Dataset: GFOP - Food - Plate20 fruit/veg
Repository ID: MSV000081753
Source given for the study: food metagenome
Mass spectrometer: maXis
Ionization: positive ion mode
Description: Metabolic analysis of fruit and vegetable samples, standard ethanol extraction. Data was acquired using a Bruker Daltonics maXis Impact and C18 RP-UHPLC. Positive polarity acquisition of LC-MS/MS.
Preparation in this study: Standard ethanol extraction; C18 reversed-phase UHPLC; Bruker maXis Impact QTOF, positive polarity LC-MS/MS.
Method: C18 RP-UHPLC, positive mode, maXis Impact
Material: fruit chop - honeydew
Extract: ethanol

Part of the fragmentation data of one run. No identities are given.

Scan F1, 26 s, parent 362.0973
productMz 261.029 | intensity 105
productMz 219.020 | intensity 80
productMz 203.053 | intensity 1000
productMz 200.042 | intensity 79
productMz 191.037 | intensity 111
productMz 185.043 | intensity 171
productMz 170.995 | intensity 73
productMz 160.076 | intensity 148
productMz 158.999 | intensity 65
productMz 145.049 | intensity 203
productMz 136.073 | intensity 53
productMz 127.038 | intensity 419
productMz 115.039 | intensity 82
productMz 97.030 | intensity 72

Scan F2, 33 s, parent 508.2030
productMz 167.092 | intensity 90
productMz 166.086 | intensity 1000
productMz 149.059 | intensity 98
productMz 131.050 | intensity 33
productMz 121.084 | intensity 106
productMz 120.080 | intensity 771

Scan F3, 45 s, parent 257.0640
productMz 138.061 | intensity 119
productMz 137.059 | intensity 1000
productMz 136.992 | intensity 55
productMz 122.035 | intensity 172

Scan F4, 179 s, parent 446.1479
productMz 444.262 | intensity 745
productMz 427.257 | intensity 78
productMz 426.249 | intensity 127
productMz 324.220 | intensity 48
productMz 282.205 | intensity 232
productMz 264.196 | intensity 61
productMz 248.056 | intensity 88
productMz 163.076 | intensity 172
productMz 158.028 | intensity 60
productMz 146.027 | intensity 123
productMz 132.053 | intensity 110
productMz 131.049 | intensity 1000
productMz 103.055 | intensity 95

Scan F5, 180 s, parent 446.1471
productMz 444.261 | intensity 330
productMz 426.247 | intensity 90
productMz 324.219 | intensity 44
productMz 282.206 | intensity 118
productMz 264.197 | intensity 97
productMz 248.058 | intensity 59
productMz 163.076 | intensity 255
productMz 146.027 | intensity 114
productMz 132.052 | intensity 142
productMz 131.049 | intensity 1000
productMz 103.054 | intensity 131

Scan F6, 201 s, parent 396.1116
productMz 396.112 | intensity 84
productMz 394.214 | intensity 38
productMz 393.213 | intensity 143
productMz 234.042 | intensity 35
productMz 221.064 | intensity 195
productMz 195.049 | intensity 39
productMz 189.035 | intensity 102
productMz 164.083 | intensity 64
productMz 163.075 | intensity 487
productMz 163.022 | intensity 61
productMz 132.052 | intensity 196
productMz 131.050 | intensity 1000
productMz 103.055 | intensity 90

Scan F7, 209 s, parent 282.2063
productMz 282.206 | intensity 1000
productMz 265.200 | intensity 42
productMz 264.194 | intensity 201
productMz 246.187 | intensity 88
productMz 136.110 | intensity 82
productMz 134.098 | intensity 32
productMz 94.064 | intensity 32

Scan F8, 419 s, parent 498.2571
productMz 496.340 | intensity 300
productMz 478.330 | intensity 59
productMz 437.209 | intensity 105
productMz 313.272 | intensity 80
productMz 258.110 | intensity 31
productMz 203.056 | intensity 37
productMz 185.074 | intensity 33
productMz 184.074 | intensity 1000
productMz 124.999 | intensity 84
productMz 104.108 | intensity 162

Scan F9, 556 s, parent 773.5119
productMz 773.507 | intensity 1000
productMz 771.495 | intensity 292
productMz 606.557 | intensity 125
productMz 605.552 | intensity 479
productMz 604.537 | intensity 225
productMz 603.537 | intensity 551
productMz 602.517 | intensity 118
productMz 601.519 | intensity 200
productMz 491.250 | intensity 108
productMz 339.291 | intensity 90
productMz 198.090 | intensity 96
productMz 194.998 | intensity 105
productMz 184.074 | intensity 406
productMz 170.979 | intensity 88

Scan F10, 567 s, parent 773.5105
productMz 773.503 | intensity 1000
productMz 771.491 | intensity 459
productMz 605.550 | intensity 501
productMz 604.540 | intensity 236
productMz 603.533 | intensity 649
productMz 602.524 | intensity 179
productMz 601.517 | intensity 202
productMz 491.254 | intensity 146
productMz 469.272 | intensity 94
productMz 339.289 | intensity 139
productMz 327.230 | intensity 115
productMz 195.003 | intensity 105
productMz 184.075 | intensity 326
productMz 170.979 | intensity 102

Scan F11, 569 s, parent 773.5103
productMz 773.508 | intensity 1000
productMz 771.492 | intensity 306
productMz 770.593 | intensity 70
productMz 606.547 | intensity 88
productMz 605.548 | intensity 366
productMz 604.545 | intensity 229
productMz 603.536 | intensity 705
productMz 601.521 | intensity 188
productMz 491.252 | intensity 139
productMz 469.273 | intensity 78
productMz 339.287 | intensity 128
productMz 327.230 | intensity 103
productMz 265.250 | intensity 78
productMz 184.074 | intensity 282

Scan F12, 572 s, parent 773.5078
productMz 773.509 | intensity 1000
productMz 771.492 | intensity 339
productMz 770.604 | intensity 45
productMz 605.552 | intensity 236
productMz 604.538 | intensity 232
productMz 603.536 | intensity 421
productMz 602.521 | intensity 57
productMz 601.518 | intensity 96
productMz 491.252 | intensity 118
productMz 469.273 | intensity 93
productMz 339.290 | intensity 72
productMz 327.226 | intensity 93
productMz 265.250 | intensity 53
productMz 184.073 | intensity 234

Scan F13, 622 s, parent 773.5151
productMz 773.517 | intensity 1000
productMz 771.492 | intensity 67
productMz 604.537 | intensity 61
productMz 603.537 | intensity 184
productMz 602.524 | intensity 28
productMz 601.519 | intensity 77
productMz 520.296 | intensity 18
productMz 519.292 | intensity 47
productMz 496.298 | intensity 20
productMz 495.295 | intensity 88
productMz 339.288 | intensity 24
productMz 327.225 | intensity 21
productMz 265.252 | intensity 20
productMz 195.003 | intensity 18

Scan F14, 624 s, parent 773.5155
productMz 773.514 | intensity 1000
productMz 771.494 | intensity 113
productMz 605.545 | intensity 36
productMz 604.539 | intensity 98
productMz 603.536 | intensity 280
productMz 602.522 | intensity 62
productMz 601.520 | intensity 129
productMz 519.291 | intensity 43
productMz 495.293 | intensity 89
productMz 491.254 | intensity 37
productMz 469.268 | intensity 22
productMz 339.294 | intensity 34
productMz 265.255 | intensity 25
productMz 183.041 | intensity 39

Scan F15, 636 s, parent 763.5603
productMz 761.589 | intensity 84
productMz 760.584 | intensity 124
productMz 579.526 | intensity 71
productMz 578.522 | intensity 367
productMz 577.519 | intensity 783
productMz 576.508 | intensity 303
productMz 575.504 | intensity 512
productMz 313.277 | intensity 72
productMz 265.254 | intensity 49
productMz 239.238 | intensity 38
productMz 185.076 | intensity 68
productMz 184.073 | intensity 1000
productMz 183.040 | intensity 59
productMz 124.998 | intensity 30

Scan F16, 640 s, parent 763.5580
productMz 761.593 | intensity 53
productMz 760.580 | intensity 88
productMz 579.526 | intensity 89
productMz 578.524 | intensity 338
productMz 577.518 | intensity 771
productMz 577.438 | intensity 44
productMz 576.508 | intensity 235
productMz 575.504 | intensity 596
productMz 421.272 | intensity 36
productMz 313.274 | intensity 43
productMz 239.237 | intensity 46
productMz 185.075 | intensity 60
productMz 184.073 | intensity 1000
productMz 183.040 | intensity 66

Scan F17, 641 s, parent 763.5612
productMz 761.581 | intensity 60
productMz 760.588 | intensity 113
productMz 579.527 | intensity 70
productMz 578.523 | intensity 385
productMz 577.519 | intensity 1000
productMz 576.507 | intensity 216
productMz 575.506 | intensity 624
productMz 313.277 | intensity 49
productMz 263.237 | intensity 48
productMz 239.239 | intensity 64
productMz 185.074 | intensity 51
productMz 184.073 | intensity 970
productMz 183.042 | intensity 84
productMz 109.101 | intensity 35

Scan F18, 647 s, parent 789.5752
productMz 787.604 | intensity 56
productMz 786.598 | intensity 100
productMz 605.539 | intensity 74
productMz 604.537 | intensity 376
productMz 603.536 | intensity 928
productMz 602.519 | intensity 160
productMz 601.521 | intensity 414
productMz 339.289 | intensity 62
productMz 265.253 | intensity 86
productMz 247.239 | intensity 34
productMz 185.076 | intensity 76
productMz 184.073 | intensity 1000
productMz 183.041 | intensity 65
productMz 109.102 | intensity 33

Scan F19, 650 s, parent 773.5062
productMz 773.508 | intensity 1000
productMz 771.493 | intensity 518
productMz 605.541 | intensity 52
productMz 604.536 | intensity 172
productMz 603.535 | intensity 461
productMz 602.519 | intensity 74
productMz 601.519 | intensity 219
productMz 491.255 | intensity 140
productMz 469.268 | intensity 66
productMz 339.289 | intensity 83
productMz 327.225 | intensity 99
productMz 195.003 | intensity 44
productMz 183.042 | intensity 54
productMz 170.978 | intensity 63

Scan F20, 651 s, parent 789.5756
productMz 787.602 | intensity 58
productMz 787.488 | intensity 22
productMz 786.605 | intensity 102
productMz 605.547 | intensity 74
productMz 604.537 | intensity 309
productMz 603.536 | intensity 793
productMz 602.524 | intensity 147
productMz 601.520 | intensity 356
productMz 339.294 | intensity 45
productMz 265.252 | intensity 84
productMz 247.241 | intensity 28
productMz 185.077 | intensity 43
productMz 184.074 | intensity 1000
productMz 183.041 | intensity 58

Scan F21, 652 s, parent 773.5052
productMz 773.507 | intensity 1000
productMz 771.493 | intensity 538
productMz 605.543 | intensity 63
productMz 604.538 | intensity 151
productMz 603.536 | intensity 390
productMz 602.528 | intensity 67
productMz 601.520 | intensity 271
productMz 491.248 | intensity 144
productMz 470.271 | intensity 38
productMz 469.270 | intensity 125
productMz 340.292 | intensity 37
productMz 339.290 | intensity 66
productMz 327.227 | intensity 136
productMz 183.041 | intensity 76

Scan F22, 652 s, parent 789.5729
productMz 787.603 | intensity 65
productMz 787.492 | intensity 29
productMz 787.458 | intensity 31
productMz 786.607 | intensity 120
productMz 605.540 | intensity 86
productMz 604.539 | intensity 347
productMz 603.535 | intensity 839
productMz 602.524 | intensity 207
productMz 601.520 | intensity 369
productMz 339.290 | intensity 83
productMz 265.252 | intensity 77
productMz 185.080 | intensity 68
productMz 184.073 | intensity 1000
productMz 183.042 | intensity 29

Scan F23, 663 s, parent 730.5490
productMz 727.517 | intensity 94
productMz 605.541 | intensity 105
productMz 604.540 | intensity 338
productMz 603.535 | intensity 1000
productMz 602.526 | intensity 224
productMz 601.518 | intensity 452
productMz 340.291 | intensity 42
productMz 339.289 | intensity 167
productMz 265.252 | intensity 176
productMz 247.242 | intensity 53
productMz 201.052 | intensity 43
productMz 183.042 | intensity 111
productMz 148.997 | intensity 93
productMz 109.101 | intensity 48

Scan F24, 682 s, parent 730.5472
productMz 727.513 | intensity 139
productMz 605.545 | intensity 94
productMz 604.539 | intensity 325
productMz 603.534 | intensity 1000
productMz 602.523 | intensity 164
productMz 601.514 | intensity 366
productMz 579.523 | intensity 82
productMz 340.292 | intensity 48
productMz 339.290 | intensity 131
productMz 265.252 | intensity 131
productMz 183.043 | intensity 114
productMz 148.997 | intensity 167
productMz 121.101 | intensity 46
productMz 97.102 | intensity 44

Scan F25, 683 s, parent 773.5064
productMz 773.508 | intensity 1000
productMz 771.492 | intensity 386
productMz 604.532 | intensity 25
productMz 603.533 | intensity 73
productMz 601.523 | intensity 40
productMz 492.255 | intensity 35
productMz 491.254 | intensity 96
productMz 470.268 | intensity 34
productMz 469.270 | intensity 98
productMz 467.251 | intensity 24
productMz 328.228 | intensity 24
productMz 327.229 | intensity 146
productMz 325.214 | intensity 40
productMz 170.979 | intensity 58

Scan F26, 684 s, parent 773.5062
productMz 773.507 | intensity 1000
productMz 771.494 | intensity 354
productMz 604.541 | intensity 18
productMz 603.535 | intensity 56
productMz 601.514 | intensity 33
productMz 492.256 | intensity 33
productMz 491.252 | intensity 113
productMz 489.236 | intensity 24
productMz 469.269 | intensity 108
productMz 467.253 | intensity 20
productMz 328.232 | intensity 33
productMz 327.227 | intensity 117
productMz 325.213 | intensity 31
productMz 170.979 | intensity 56

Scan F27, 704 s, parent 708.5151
productMz 665.459 | intensity 123
productMz 664.457 | intensity 441
productMz 663.454 | intensity 917
productMz 663.380 | intensity 55
productMz 609.395 | intensity 93
productMz 608.396 | intensity 375
productMz 607.391 | intensity 1000
productMz 553.337 | intensity 50
productMz 552.335 | intensity 342
productMz 551.328 | intensity 780
productMz 497.273 | intensity 31
productMz 496.268 | intensity 220
productMz 495.267 | intensity 541
productMz 439.202 | intensity 96

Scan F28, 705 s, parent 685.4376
productMz 685.437 | intensity 1000

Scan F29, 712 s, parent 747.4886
productMz 747.491 | intensity 925
productMz 745.474 | intensity 422
productMz 626.518 | intensity 85
productMz 625.516 | intensity 387
productMz 624.508 | intensity 99
productMz 623.502 | intensity 199
productMz 604.540 | intensity 131
productMz 603.534 | intensity 378
productMz 601.518 | intensity 144
productMz 469.269 | intensity 183
productMz 467.255 | intensity 71
productMz 301.212 | intensity 133
productMz 167.007 | intensity 70
productMz 148.997 | intensity 1000

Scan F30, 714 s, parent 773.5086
productMz 773.508 | intensity 1000
productMz 771.492 | intensity 342
productMz 771.409 | intensity 21
productMz 770.482 | intensity 45
productMz 603.537 | intensity 39
productMz 492.257 | intensity 23
productMz 491.251 | intensity 151
productMz 490.242 | intensity 24
productMz 489.237 | intensity 30
productMz 469.269 | intensity 93
productMz 328.231 | intensity 41
productMz 327.226 | intensity 134
productMz 325.209 | intensity 23
productMz 170.980 | intensity 47

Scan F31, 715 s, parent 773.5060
productMz 773.508 | intensity 1000
productMz 771.488 | intensity 318
productMz 770.488 | intensity 42
productMz 603.533 | intensity 55
productMz 492.256 | intensity 33
productMz 491.248 | intensity 125
productMz 489.235 | intensity 29
productMz 470.272 | intensity 34
productMz 469.268 | intensity 86
productMz 467.255 | intensity 37
productMz 328.233 | intensity 26
productMz 327.227 | intensity 96
productMz 325.212 | intensity 34
productMz 170.980 | intensity 58

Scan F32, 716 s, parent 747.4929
productMz 747.491 | intensity 1000
productMz 745.479 | intensity 340
productMz 626.520 | intensity 124
productMz 625.516 | intensity 422
productMz 624.504 | intensity 70
productMz 623.507 | intensity 220
productMz 621.484 | intensity 89
productMz 604.540 | intensity 131
productMz 603.536 | intensity 286
productMz 601.520 | intensity 130
productMz 470.268 | intensity 73
productMz 469.267 | intensity 168
productMz 170.978 | intensity 87
productMz 148.997 | intensity 986

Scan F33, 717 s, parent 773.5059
productMz 773.505 | intensity 1000
productMz 771.491 | intensity 286
productMz 770.485 | intensity 57
productMz 604.543 | intensity 17
productMz 603.531 | intensity 31
productMz 492.255 | intensity 41
productMz 491.253 | intensity 143
productMz 489.238 | intensity 35
productMz 469.270 | intensity 118
productMz 467.241 | intensity 18
productMz 328.234 | intensity 16
productMz 327.225 | intensity 119
productMz 325.211 | intensity 27
productMz 170.979 | intensity 45

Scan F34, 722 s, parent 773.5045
productMz 773.507 | intensity 1000
productMz 771.493 | intensity 332
productMz 770.475 | intensity 59
productMz 769.475 | intensity 24
productMz 603.537 | intensity 27
productMz 492.255 | intensity 35
productMz 491.252 | intensity 102
productMz 470.276 | intensity 23
productMz 469.272 | intensity 116
productMz 467.251 | intensity 27
productMz 435.227 | intensity 23
productMz 327.228 | intensity 84
productMz 325.213 | intensity 40
productMz 170.980 | intensity 44

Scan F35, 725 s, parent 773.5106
productMz 773.507 | intensity 1000
productMz 771.491 | intensity 304
productMz 770.487 | intensity 111
productMz 769.481 | intensity 35
productMz 641.513 | intensity 31
productMz 603.536 | intensity 44
productMz 492.255 | intensity 50
productMz 491.253 | intensity 110
productMz 489.235 | intensity 30
productMz 469.267 | intensity 128
productMz 328.236 | intensity 36
productMz 327.226 | intensity 106
productMz 325.211 | intensity 53
productMz 170.981 | intensity 34

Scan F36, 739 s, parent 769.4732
productMz 769.476 | intensity 1000
productMz 767.459 | intensity 47
productMz 603.544 | intensity 45
productMz 492.248 | intensity 56
productMz 491.249 | intensity 220
productMz 489.236 | intensity 112
productMz 470.278 | intensity 48
productMz 469.268 | intensity 212
productMz 468.257 | intensity 48
productMz 467.262 | intensity 95
productMz 327.228 | intensity 269
productMz 326.213 | intensity 46
productMz 325.213 | intensity 151
productMz 170.978 | intensity 118

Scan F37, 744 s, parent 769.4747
productMz 769.476 | intensity 1000
productMz 492.258 | intensity 51
productMz 491.256 | intensity 267
productMz 489.242 | intensity 122
productMz 469.268 | intensity 252
productMz 467.257 | intensity 85
productMz 327.223 | intensity 243
productMz 325.213 | intensity 200
productMz 170.970 | intensity 86

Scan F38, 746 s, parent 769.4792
productMz 769.476 | intensity 1000
productMz 599.502 | intensity 61
productMz 492.256 | intensity 96
productMz 491.254 | intensity 220
productMz 489.233 | intensity 128
productMz 469.275 | intensity 172
productMz 468.259 | intensity 58
productMz 467.261 | intensity 140
productMz 433.209 | intensity 64
productMz 327.225 | intensity 218
productMz 325.216 | intensity 183
productMz 170.980 | intensity 129

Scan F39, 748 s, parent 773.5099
productMz 773.507 | intensity 1000
productMz 771.492 | intensity 362
productMz 770.482 | intensity 115
productMz 769.478 | intensity 27
productMz 603.540 | intensity 44
productMz 491.247 | intensity 126
productMz 489.236 | intensity 34
productMz 470.278 | intensity 21
productMz 469.268 | intensity 91
productMz 467.253 | intensity 29
productMz 435.221 | intensity 22
productMz 328.234 | intensity 26
productMz 327.226 | intensity 95
productMz 170.980 | intensity 59

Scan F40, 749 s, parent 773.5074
productMz 773.507 | intensity 1000
productMz 771.490 | intensity 367
productMz 771.417 | intensity 27
productMz 770.480 | intensity 108
productMz 769.469 | intensity 31
productMz 603.530 | intensity 22
productMz 492.255 | intensity 39
productMz 491.253 | intensity 147
productMz 489.233 | intensity 27
productMz 469.266 | intensity 94
productMz 328.233 | intensity 38
productMz 327.228 | intensity 120
productMz 325.212 | intensity 29
productMz 170.982 | intensity 64

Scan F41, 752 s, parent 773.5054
productMz 773.510 | intensity 1000
productMz 771.492 | intensity 331
productMz 770.480 | intensity 111
productMz 769.482 | intensity 40
productMz 603.531 | intensity 28
productMz 492.251 | intensity 41
productMz 491.249 | intensity 109
productMz 489.231 | intensity 43
productMz 470.281 | intensity 49
productMz 469.271 | intensity 112
productMz 467.256 | intensity 49
productMz 327.227 | intensity 118
productMz 325.213 | intensity 65
productMz 170.980 | intensity 60

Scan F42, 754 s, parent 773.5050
productMz 773.509 | intensity 1000
productMz 771.492 | intensity 396
productMz 770.480 | intensity 110
productMz 769.470 | intensity 33
productMz 603.543 | intensity 53
productMz 492.252 | intensity 28
productMz 491.252 | intensity 110
productMz 489.240 | intensity 32
productMz 469.274 | intensity 63
productMz 468.257 | intensity 31
productMz 328.233 | intensity 35
productMz 327.225 | intensity 78
productMz 325.214 | intensity 55
productMz 170.979 | intensity 50

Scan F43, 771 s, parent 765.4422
productMz 765.448 | intensity 1000
productMz 763.838 | intensity 69
productMz 488.226 | intensity 64
productMz 487.224 | intensity 85
productMz 465.242 | intensity 115
productMz 323.197 | intensity 165
productMz 170.981 | intensity 79

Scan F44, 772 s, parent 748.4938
productMz 748.493 | intensity 266
productMz 746.473 | intensity 98
productMz 745.474 | intensity 189
productMz 626.519 | intensity 114
productMz 625.516 | intensity 391
productMz 624.503 | intensity 62
productMz 623.502 | intensity 139
productMz 622.489 | intensity 60
productMz 621.488 | intensity 146
productMz 604.540 | intensity 115
productMz 603.536 | intensity 254
productMz 601.521 | intensity 66
productMz 469.273 | intensity 156
productMz 148.997 | intensity 1000

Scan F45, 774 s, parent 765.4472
productMz 765.445 | intensity 1000
productMz 763.845 | intensity 61
productMz 763.508 | intensity 44
productMz 577.521 | intensity 51
productMz 487.226 | intensity 95
productMz 467.254 | intensity 66
productMz 465.235 | intensity 95
productMz 324.195 | intensity 58
productMz 323.195 | intensity 150
productMz 170.978 | intensity 53

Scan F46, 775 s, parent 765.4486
productMz 765.447 | intensity 1000
productMz 763.841 | intensity 78
productMz 763.502 | intensity 53
productMz 595.473 | intensity 54
productMz 487.209 | intensity 112
productMz 465.235 | intensity 68
productMz 323.192 | intensity 113
productMz 170.977 | intensity 51

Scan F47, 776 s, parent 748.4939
productMz 748.496 | intensity 268
productMz 746.468 | intensity 99
productMz 745.480 | intensity 243
productMz 626.519 | intensity 94
productMz 625.517 | intensity 365
productMz 624.511 | intensity 73
productMz 623.499 | intensity 76
productMz 622.493 | intensity 99
productMz 621.484 | intensity 117
productMz 603.535 | intensity 218
productMz 601.515 | intensity 75
productMz 469.272 | intensity 140
productMz 467.251 | intensity 87
productMz 148.998 | intensity 1000

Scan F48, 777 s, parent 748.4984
productMz 748.497 | intensity 344
productMz 746.478 | intensity 98
productMz 745.474 | intensity 302
productMz 626.526 | intensity 118
productMz 625.517 | intensity 447
productMz 624.506 | intensity 93
productMz 623.502 | intensity 156
productMz 621.485 | intensity 175
productMz 604.541 | intensity 113
productMz 603.536 | intensity 247
productMz 601.514 | intensity 74
productMz 599.502 | intensity 56
productMz 469.271 | intensity 155
productMz 148.998 | intensity 1000

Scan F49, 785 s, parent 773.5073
productMz 773.509 | intensity 1000
productMz 771.489 | intensity 255
productMz 770.480 | intensity 118
productMz 769.479 | intensity 20
productMz 492.262 | intensity 36
productMz 491.249 | intensity 123
productMz 489.232 | intensity 36
productMz 470.282 | intensity 26
productMz 469.271 | intensity 78
productMz 328.233 | intensity 23
productMz 327.228 | intensity 91
productMz 325.216 | intensity 37
productMz 195.006 | intensity 39
productMz 170.981 | intensity 44

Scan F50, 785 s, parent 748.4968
productMz 748.497 | intensity 433
productMz 746.479 | intensity 184
productMz 745.474 | intensity 360
productMz 626.520 | intensity 140
productMz 625.518 | intensity 414
productMz 623.501 | intensity 156
productMz 621.490 | intensity 139
productMz 604.539 | intensity 79
productMz 603.536 | intensity 352
productMz 601.518 | intensity 89
productMz 599.504 | intensity 80
productMz 469.269 | intensity 171
productMz 170.979 | intensity 88
productMz 148.998 | intensity 1000

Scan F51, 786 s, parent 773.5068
productMz 773.506 | intensity 1000
productMz 771.494 | intensity 281
productMz 770.480 | intensity 72
productMz 769.477 | intensity 39
productMz 603.535 | intensity 25
productMz 492.258 | intensity 33
productMz 491.254 | intensity 125
productMz 470.274 | intensity 30
productMz 469.269 | intensity 94
productMz 467.249 | intensity 33
productMz 327.228 | intensity 114
productMz 325.211 | intensity 40
productMz 195.004 | intensity 63
productMz 170.978 | intensity 72

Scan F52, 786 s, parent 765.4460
productMz 765.445 | intensity 1000
productMz 763.492 | intensity 50
productMz 762.503 | intensity 46
productMz 599.495 | intensity 40
productMz 577.526 | intensity 59
productMz 488.221 | intensity 48
productMz 487.217 | intensity 164
productMz 465.239 | intensity 102
productMz 325.210 | intensity 30
productMz 323.196 | intensity 138
productMz 185.075 | intensity 51
productMz 184.074 | intensity 157
productMz 170.979 | intensity 40
productMz 164.011 | intensity 41

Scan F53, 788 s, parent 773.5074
productMz 773.506 | intensity 1000
productMz 771.490 | intensity 240
productMz 770.483 | intensity 100
productMz 492.258 | intensity 35
productMz 491.257 | intensity 114
productMz 470.271 | intensity 30
productMz 469.268 | intensity 95
productMz 467.252 | intensity 31
productMz 362.927 | intensity 39
productMz 327.227 | intensity 68
productMz 325.213 | intensity 29
productMz 226.951 | intensity 116
productMz 195.003 | intensity 105
productMz 158.962 | intensity 36

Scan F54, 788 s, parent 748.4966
productMz 748.498 | intensity 387
productMz 746.482 | intensity 97
productMz 745.479 | intensity 238
productMz 626.519 | intensity 127
productMz 625.520 | intensity 387
productMz 623.500 | intensity 142
productMz 621.487 | intensity 155
productMz 604.534 | intensity 119
productMz 603.533 | intensity 317
productMz 601.520 | intensity 89
productMz 469.274 | intensity 124
productMz 467.259 | intensity 77
productMz 265.254 | intensity 83
productMz 148.998 | intensity 1000
